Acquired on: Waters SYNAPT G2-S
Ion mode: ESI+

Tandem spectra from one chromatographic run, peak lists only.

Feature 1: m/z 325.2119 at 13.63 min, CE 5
257.166:999 233.138:963 325.213:820 202.802:660 213.109:624 159.015:571 220.091:571 230.128:535 189.939:518 281.082:518 150.824:500 154.065:480 191.098:464 55.027:420

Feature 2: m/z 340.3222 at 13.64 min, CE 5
255.166:999 340.324:859 322.310:562 283.107:406 284.135:406 112.069:297 301.141:265 175.030:234 301.316:234

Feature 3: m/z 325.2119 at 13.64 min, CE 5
325.213:999 180.012:277 216.101:259 309.092:240 246.028:194 309.184:194 182.110:176 173.127:166 193.125:157 186.047:148 194.130:148 124.921:139 197.867:139 220.793:139

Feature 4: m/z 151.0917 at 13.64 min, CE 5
54.029:999 74.960:551 116.121:405 112.049:378 137.083:351 62.940:310 112.076:297 151.089:297 147.849:283 51.897:270 95.056:257 121.861:243 107.053:230 125.002:216

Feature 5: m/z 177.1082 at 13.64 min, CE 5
116.054:999 109.004:823 96.952:794 89.930:617 137.076:588 136.069:529 122.062:470 162.096:441

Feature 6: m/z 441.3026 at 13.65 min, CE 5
441.307:999 400.212:757 243.084:609 313.213:579 150.968:475 354.738:386 427.259:342 315.931:327 271.123:238

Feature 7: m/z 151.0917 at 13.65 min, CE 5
112.078:999 107.054:705 111.071:509 126.097:484 126.060:372 96.076:353 151.088:294

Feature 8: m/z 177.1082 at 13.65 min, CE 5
124.083:999 67.021:803 162.058:666 132.928:529 177.109:509 92.047:450 97.959:404 98.953:372 96.930:353 150.098:353 122.033:313

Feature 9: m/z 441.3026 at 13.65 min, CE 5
313.200:999 441.297:703 379.177:595 315.172:510 387.803:489 429.093:489 376.105:383 114.095:361 246.027:361

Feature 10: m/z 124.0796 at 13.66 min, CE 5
59.055:999 124.078:982 112.131:655 98.046:500 95.068:276 76.936:258 97.962:258 51.948:241 103.964:241 117.850:241

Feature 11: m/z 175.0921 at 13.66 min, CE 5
175.093:999 105.039:351 133.058:338 94.034:324 160.081:324 161.078:310 92.956:306 129.940:213

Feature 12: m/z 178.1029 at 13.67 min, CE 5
141.104:999 72.074:631 137.102:613 123.084:500 136.077:431 138.058:363 139.978:363 135.921:340 139.091:340 162.049:340

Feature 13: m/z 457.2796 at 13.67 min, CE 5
425.280:999 425.267:816 389.453:749 457.281:733 372.989:583 417.414:566 415.279:466 339.278:433 452.421:416 170.862:400 450.481:400 221.136:383 378.283:350 375.722:316

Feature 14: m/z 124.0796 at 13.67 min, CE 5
107.051:999 124.080:711 85.068:517 124.076:357

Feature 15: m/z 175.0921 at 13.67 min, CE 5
142.060:999 117.062:832 136.078:805 121.044:799 175.090:638 122.062:527 135.061:472

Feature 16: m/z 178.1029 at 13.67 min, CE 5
178.103:999 151.097:899 136.082:771 126.095:514 139.092:457 138.089:442 126.070:314 122.063:228 164.061:200

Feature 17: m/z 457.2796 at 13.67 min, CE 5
334.190:999 333.871:617 457.279:588 389.070:470

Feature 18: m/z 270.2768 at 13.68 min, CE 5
270.278:999 249.832:139 74.907:90 253.192:72 213.034:63 158.146:57 98.968:43 52.961:36 158.150:36 59.907:35 242.070:35 229.873:33 184.148:31 95.065:30

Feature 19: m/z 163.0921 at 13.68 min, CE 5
122.065:999 163.091:935 124.090:474 147.111:396 95.052:333 137.087:295 159.183:253 132.047:192 158.884:192 137.101:179

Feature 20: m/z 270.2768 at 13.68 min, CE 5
270.277:999 158.149:206 242.071:200 241.065:132 202.851:80 157.922:73 159.152:62 231.094:39 214.034:36 137.077:35 184.031:35 71.077:33 191.171:32 266.317:31

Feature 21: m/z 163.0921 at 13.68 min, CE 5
163.089:999 66.024:394 121.068:394 124.091:385 136.094:357 163.095:247 148.075:229 122.955:211 94.057:192 93.027:165 138.094:154 121.102:146 97.947:137 155.832:137

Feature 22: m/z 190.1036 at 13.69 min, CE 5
151.050:999 62.062:711 106.889:711 159.151:711 130.974:576 124.103:542 139.126:457 163.852:457 106.057:423 136.057:423 175.107:406 148.949:372 108.139:356 166.887:339

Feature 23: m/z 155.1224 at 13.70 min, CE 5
110.860:999 103.032:699 155.120:608 131.059:456

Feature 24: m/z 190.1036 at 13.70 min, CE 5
190.107:999 138.058:847 148.078:430 147.005:405 174.094:367 149.090:278 122.069:266 175.142:266 150.087:250 80.041:249

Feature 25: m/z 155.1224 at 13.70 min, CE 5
115.953:999 143.059:912 155.125:825 98.062:695

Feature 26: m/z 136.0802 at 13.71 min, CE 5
98.954:999 110.064:999 95.053:969 87.874:735 85.879:676 53.997:665 91.043:646 63.906:617 116.967:617 136.080:588

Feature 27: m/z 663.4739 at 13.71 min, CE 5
663.467:999 663.482:470 495.272:272 656.793:261 143.964:233 410.689:233 319.789:210 485.265:199 585.183:199 608.403:182 660.426:182 522.417:176 607.409:176 425.783:170

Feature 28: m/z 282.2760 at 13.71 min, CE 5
157.857:999 215.110:914 189.100:802 185.967:702 267.996:702 259.128:668 134.073:601 177.106:601 215.104:556

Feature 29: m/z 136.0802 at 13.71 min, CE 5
110.063:999 80.042:681 136.080:681 99.116:568 98.955:341

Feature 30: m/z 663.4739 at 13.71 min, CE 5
637.166:999 663.477:976 640.403:444 663.467:439 495.284:382 283.260:358 552.353:358 429.929:321 579.350:321 608.406:321 414.367:308 607.409:234 527.311:185

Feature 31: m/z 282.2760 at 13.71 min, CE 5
282.279:999 230.138:565 121.054:209 137.048:209 241.068:203 203.047:123 265.250:98 180.116:92

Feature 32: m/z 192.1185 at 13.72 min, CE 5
113.903:999 85.056:818 110.054:795 176.110:749 146.185:704 65.948:590 126.159:590 100.003:544 123.072:522 78.932:498 160.149:454 57.952:431 109.858:431 149.013:431

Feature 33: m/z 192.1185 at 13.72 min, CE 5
153.105:999 98.089:465 135.086:465 135.062:383 110.097:301 159.108:287 135.073:260 174.141:233 136.080:219 102.875:205 149.078:205

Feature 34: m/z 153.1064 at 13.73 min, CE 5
153.108:999 153.104:874 98.059:759 53.017:574 83.053:522 149.881:452 123.936:405 53.942:304 54.067:270 59.992:270 99.085:253 51.942:236

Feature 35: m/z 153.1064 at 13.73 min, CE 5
153.107:999 112.081:378 115.960:291 70.935:213 70.018:153

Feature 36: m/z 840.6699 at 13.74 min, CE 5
840.672:999 227.114:956 336.246:858 152.853:760 711.496:717 728.150:695 385.126:684 680.263:663 200.185:598 548.151:565 626.628:554 656.544:554 155.962:543 259.234:532

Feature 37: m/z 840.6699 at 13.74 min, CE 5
840.682:999 227.197:761 373.730:426 631.622:385 753.918:360 723.927:336 520.062:328 677.621:295 239.854:287 608.826:270 447.320:262 545.831:262 442.519:237 594.539:213

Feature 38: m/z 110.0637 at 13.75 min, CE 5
110.064:999 95.474:205 68.116:197 73.725:188 107.167:139

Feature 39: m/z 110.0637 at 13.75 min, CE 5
110.064:999 68.041:535 83.052:399 110.061:269 80.043:243

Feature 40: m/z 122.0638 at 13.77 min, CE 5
122.065:999 69.880:311 94.059:201 94.878:201 66.010:177 108.000:172 83.053:148 87.025:143 91.024:138 81.117:129 71.939:105 108.124:91 68.025:67

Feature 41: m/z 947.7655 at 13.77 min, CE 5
904.960:999 947.767:789 553.855:703 579.487:592 633.255:592 674.803:530 464.139:469 717.004:469 539.725:407 855.177:407 545.881:395 708.287:395 940.862:395 853.169:382

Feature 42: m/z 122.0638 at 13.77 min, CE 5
107.052:999 68.532:807 52.622:615 95.054:577

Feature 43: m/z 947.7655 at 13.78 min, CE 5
810.159:999 946.233:807 750.854:577 632.965:500 657.461:384 650.275:365 182.094:346 709.118:307 336.043:269

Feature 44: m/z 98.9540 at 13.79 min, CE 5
54.926:999 87.027:999 81.894:894 90.970:894

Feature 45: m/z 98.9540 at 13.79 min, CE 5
54.068:999 82.750:999

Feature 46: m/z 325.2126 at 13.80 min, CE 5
325.211:999 212.058:917 241.998:887 194.199:798 286.977:761 236.984:739 140.947:710 314.114:710 301.104:650 86.960:636 260.323:591 290.173:532 248.011:518 273.224:488

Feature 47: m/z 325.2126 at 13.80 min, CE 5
325.208:999 283.772:325 325.217:230 258.141:180 252.991:120 121.951:110 229.121:110 113.839:108 150.057:105 247.236:105 110.051:90 323.347:90 239.107:80 241.038:80

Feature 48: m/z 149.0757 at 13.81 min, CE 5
149.076:999 55.051:548 79.021:513 72.071:371 134.063:354 130.063:300 107.845:256 122.063:248 83.055:230 108.045:212 111.068:203 54.941:195 112.004:195 107.052:186

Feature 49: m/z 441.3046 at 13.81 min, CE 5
441.298:999 441.309:949 186.993:478 336.044:382 395.341:382 342.241:346 327.160:310 326.048:299 315.156:287 427.304:275 316.163:239 285.210:227 217.128:215 382.197:215

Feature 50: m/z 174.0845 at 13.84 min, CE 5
122.062:999 133.057:999 79.023:954 125.076:590 130.032:454 94.045:420 150.055:333 149.074:318 174.084:303 134.071:288 106.093:272 136.066:242 135.058:212

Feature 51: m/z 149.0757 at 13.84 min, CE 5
149.077:999 111.072:676 112.079:367 95.052:217 134.064:209 132.048:192 111.033:184 133.073:125 112.083:57

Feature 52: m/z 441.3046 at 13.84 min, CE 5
441.301:999 425.389:710 225.960:666 390.915:555 381.204:444 374.981:400 429.107:400 253.140:355 400.249:333

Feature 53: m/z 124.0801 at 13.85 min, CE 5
124.080:999 85.045:609 70.058:545 96.029:530 68.098:515 93.040:484 105.916:482 68.040:390 68.969:390 77.089:343 119.892:297 91.022:233 64.911:219 85.872:219

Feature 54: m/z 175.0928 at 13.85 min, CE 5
123.034:999 175.092:784 136.070:377 148.080:347 136.986:174 149.067:144 160.079:132 173.005:108 108.138:90

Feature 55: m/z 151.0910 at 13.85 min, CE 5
151.090:999 108.047:824 98.063:473 112.081:403 114.095:263

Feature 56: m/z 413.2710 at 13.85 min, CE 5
413.268:999 221.009:287 232.069:192 69.910:144 234.804:138

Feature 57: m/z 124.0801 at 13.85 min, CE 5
124.081:999 107.053:390

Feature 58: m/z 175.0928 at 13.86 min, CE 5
175.090:999 134.061:557 93.968:475 108.047:459 137.076:377 135.061:344 173.074:295 159.060:262 94.046:229

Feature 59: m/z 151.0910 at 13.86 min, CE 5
110.065:999 96.075:528 136.080:307 111.072:277 111.085:250 112.069:230 87.020:192 95.053:183 135.086:144

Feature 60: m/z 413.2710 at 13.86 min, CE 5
413.276:999 413.267:700 379.425:542 332.201:343 397.315:343 239.170:289 335.910:271 391.836:253

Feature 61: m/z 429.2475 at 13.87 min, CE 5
429.247:999 266.206:802 239.033:541 344.262:503 405.708:503 314.751:445 340.081:425 155.973:319 260.060:310 342.298:310 362.156:310 414.872:310 159.183:300 195.168:299

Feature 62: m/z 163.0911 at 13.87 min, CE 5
163.093:999 136.079:281 122.959:247 126.061:247 124.958:232 70.993:180 138.060:180 149.019:180 102.085:168 138.096:157

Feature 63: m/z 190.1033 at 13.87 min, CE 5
190.102:999 111.074:594 148.082:470 171.975:463 109.068:430 149.075:376 105.953:290 122.064:275 137.089:275 148.134:217 150.061:217 151.094:217 148.078:180

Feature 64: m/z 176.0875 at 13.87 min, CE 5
68.037:999 135.073:816 176.089:746 110.075:577 149.076:478 135.062:422 150.106:366 136.079:267 96.046:211

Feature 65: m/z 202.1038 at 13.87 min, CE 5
202.104:999 120.050:549 175.093:439 150.130:417 93.063:406 137.125:395 155.970:241 124.955:230 121.070:217 150.080:198 168.968:165 145.906:154

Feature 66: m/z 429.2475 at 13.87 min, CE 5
429.247:999 125.129:982 222.230:411 311.296:151 237.920:143 341.022:134 415.043:134 293.185:126

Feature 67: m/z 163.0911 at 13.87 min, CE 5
123.071:999 148.080:770 105.028:688 122.956:606 122.064:557 125.076:557 137.088:377 95.947:360 163.090:360 124.077:311 135.064:262 124.045:246

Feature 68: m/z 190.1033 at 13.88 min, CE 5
150.085:999 150.098:562 190.103:544 173.079:514 103.049:330 82.044:280 94.058:252 149.092:233 156.131:184 176.095:174 163.103:155 108.048:145 174.142:145

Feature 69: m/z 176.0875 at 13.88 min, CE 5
176.086:999 135.062:518 147.073:409 132.050:385 95.054:313 135.086:241 149.078:193 136.041:169

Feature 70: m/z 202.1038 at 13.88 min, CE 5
161.076:999 188.089:821 163.985:777 202.106:755 183.987:533 161.128:511 175.089:488 161.964:444 161.068:377 179.063:333

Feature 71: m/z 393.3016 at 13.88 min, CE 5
393.298:999 148.863:230 93.073:189 171.147:185 327.697:185 384.180:175 329.234:162 236.739:149 116.036:144 251.852:130 375.805:130 348.929:126 293.182:122 363.303:122

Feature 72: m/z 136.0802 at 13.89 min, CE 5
136.082:999 97.962:688 136.077:651 109.070:504 98.952:459 112.106:381

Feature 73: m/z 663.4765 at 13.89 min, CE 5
663.469:999 134.995:357 118.896:310 441.187:304 598.270:284 607.405:244 194.110:238 608.419:238 663.485:225 511.209:205 83.079:191 552.355:185 624.420:185 646.652:185

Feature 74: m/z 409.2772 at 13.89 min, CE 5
409.272:999 375.131:349 67.048:315 409.282:241 388.064:204 200.087:170 395.903:170 332.709:128 322.223:119

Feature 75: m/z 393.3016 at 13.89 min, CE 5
393.302:999 361.155:104 240.098:101 225.110:85 199.004:69 266.255:56 178.970:51 330.849:51

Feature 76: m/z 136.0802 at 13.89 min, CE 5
136.078:999 122.063:675 136.083:559 110.062:430 95.053:175 109.068:175

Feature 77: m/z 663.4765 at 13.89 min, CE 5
663.471:999 603.502:887 590.776:849 663.484:794 201.084:717 639.018:717 559.810:566 459.321:547 372.374:434 215.087:415 227.194:378 608.416:378 497.000:340 414.233:321

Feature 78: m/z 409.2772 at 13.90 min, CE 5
274.874:999 372.109:966 409.275:599 115.032:500 159.808:466

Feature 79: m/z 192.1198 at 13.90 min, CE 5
114.018:999 128.014:950 151.093:884 192.124:884 139.844:835 122.841:802 164.835:590 132.014:557 112.049:459 113.110:426 190.099:410 81.035:377 86.090:377 169.974:377

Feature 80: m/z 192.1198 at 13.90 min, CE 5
94.057:999 152.102:999 153.106:794 192.120:780 175.058:717 57.914:666 175.107:563 133.097:538 165.104:538 171.922:512 120.049:410 107.053:384

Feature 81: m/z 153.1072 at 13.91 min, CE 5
153.105:999 128.052:673 138.099:653 106.922:544 121.955:406 72.930:333 137.138:257 112.081:247 120.965:208 106.016:188 127.843:178 147.039:178 141.184:168 66.076:148

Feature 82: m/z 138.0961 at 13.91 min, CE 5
138.096:999 98.953:571 100.946:263 97.051:160 122.065:160 95.052:145 97.961:145 125.920:140 128.133:105 71.052:95 111.072:80 100.952:76 70.059:75

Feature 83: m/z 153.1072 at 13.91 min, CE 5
153.109:999 95.052:506 115.031:415 68.961:363 111.073:221 86.059:195 139.954:195

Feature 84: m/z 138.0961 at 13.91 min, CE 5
97.070:999 95.045:638 98.957:460 138.097:407 83.058:266 100.950:266 52.969:248

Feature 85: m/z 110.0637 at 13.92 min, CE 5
110.064:999 64.809:198 65.239:147 67.573:96 90.108:92 81.554:78 105.329:77

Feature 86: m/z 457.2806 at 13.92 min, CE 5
457.275:999 197.960:780 421.904:723 310.373:520 389.164:520 264.963:491 457.287:441 293.928:434

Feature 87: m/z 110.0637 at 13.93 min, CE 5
110.062:999 95.051:238

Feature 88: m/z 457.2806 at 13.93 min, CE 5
386.232:999 331.979:712 309.713:471 306.848:379 271.161:356 443.264:264 184.129:253 288.256:218 131.898:172 315.226:161

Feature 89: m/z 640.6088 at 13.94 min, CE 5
283.264:999 495.937:892 486.307:630 171.130:601 456.222:601 365.673:553 511.718:553 493.083:485 157.854:456 249.799:456 291.060:417 470.086:407 445.087:378 421.921:340

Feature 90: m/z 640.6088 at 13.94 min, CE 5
494.702:999 143.929:979 326.290:700 640.609:463 198.224:422 523.153:422 177.114:402 483.008:381 636.003:381 570.935:371 569.361:330 629.785:319 201.200:288 605.023:288

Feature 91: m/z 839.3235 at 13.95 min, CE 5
839.316:999 526.028:761 660.824:627 480.735:492 831.158:492 282.286:420 482.269:357 623.864:333 295.789:317 629.337:317 522.314:310 761.595:310 452.864:293 723.269:286
